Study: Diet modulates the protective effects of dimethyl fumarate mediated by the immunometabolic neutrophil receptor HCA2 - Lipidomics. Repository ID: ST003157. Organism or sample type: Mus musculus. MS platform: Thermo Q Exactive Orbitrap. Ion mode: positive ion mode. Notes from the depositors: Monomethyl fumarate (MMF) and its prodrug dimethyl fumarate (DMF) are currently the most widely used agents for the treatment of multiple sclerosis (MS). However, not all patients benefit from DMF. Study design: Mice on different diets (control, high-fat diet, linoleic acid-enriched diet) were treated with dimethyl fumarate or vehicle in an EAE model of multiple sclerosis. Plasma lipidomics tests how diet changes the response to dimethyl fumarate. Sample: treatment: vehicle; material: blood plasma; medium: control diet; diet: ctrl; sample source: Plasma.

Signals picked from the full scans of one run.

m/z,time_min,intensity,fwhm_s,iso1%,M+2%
1569.2686,15.11,1.2e6,15,122,64
825.6217,15.11,1.1e6,12,51,21
1614.2346,15.11,9.4e5,8,-,-
1591.2458,15.11,8.3e5,21,119,-
750.5767,15.11,7.0e5,15,55,-
1595.2881,15.11,6.2e5,12,-,-
1610.3008,15.11,5.8e5,12,-,-
867.6095,15.11,5.0e5,17,51,59
1203.4830,15.11,4.8e5,12,-,-
810.1535,15.11,4.3e5,15,-,-
1665.2989,15.11,4.2e5,12,-,-
1640.2456,15.11,3.6e5,12,-,-
934.7181,15.11,3.2e5,15,-,-
959.6411,15.11,3.2e5,15,-,-
1149.5899,15.11,3.0e5,19,81,-
855.6707,15.11,2.8e5,12,-,-
652.6237,15.11,2.6e5,12,-,-
887.5937,15.11,2.2e5,12,-,-
846.7175,15.11,2.1e5,17,-,-
822.6325,15.15,5.2e6,17,52,-
826.5683,15.15,2.0e6,15,47,-
839.6998,15.15,1.9e6,17,56,12
1013.6120,15.15,9.0e5,17,54,-
894.5573,15.15,7.8e5,12,53,-
1455.2587,15.15,7.2e5,17,-,-
670.6348,15.15,5.7e5,12,-,-
1081.6002,15.15,5.4e5,19,66,-
861.6853,15.15,5.3e5,14,-,-
667.6018,15.15,5.2e5,23,-,-
962.5431,15.15,4.8e5,12,-,-
890.6228,15.15,4.6e5,19,44,-
1617.2691,15.15,4.4e5,12,-,-
933.7149,15.15,3.2e5,19,-,-
804.5511,15.15,2.2e5,19,-,-
1071.5718,15.15,2.0e5,11,-,-
562.5190,15.15,1.5e5,13,-,-
630.6184,15.20,6.5e6,13,43,12
668.5951,15.20,5.0e6,11,50,12
811.6857,15.20,4.6e6,10,26,-
1619.3276,15.20,3.6e6,11,102,56
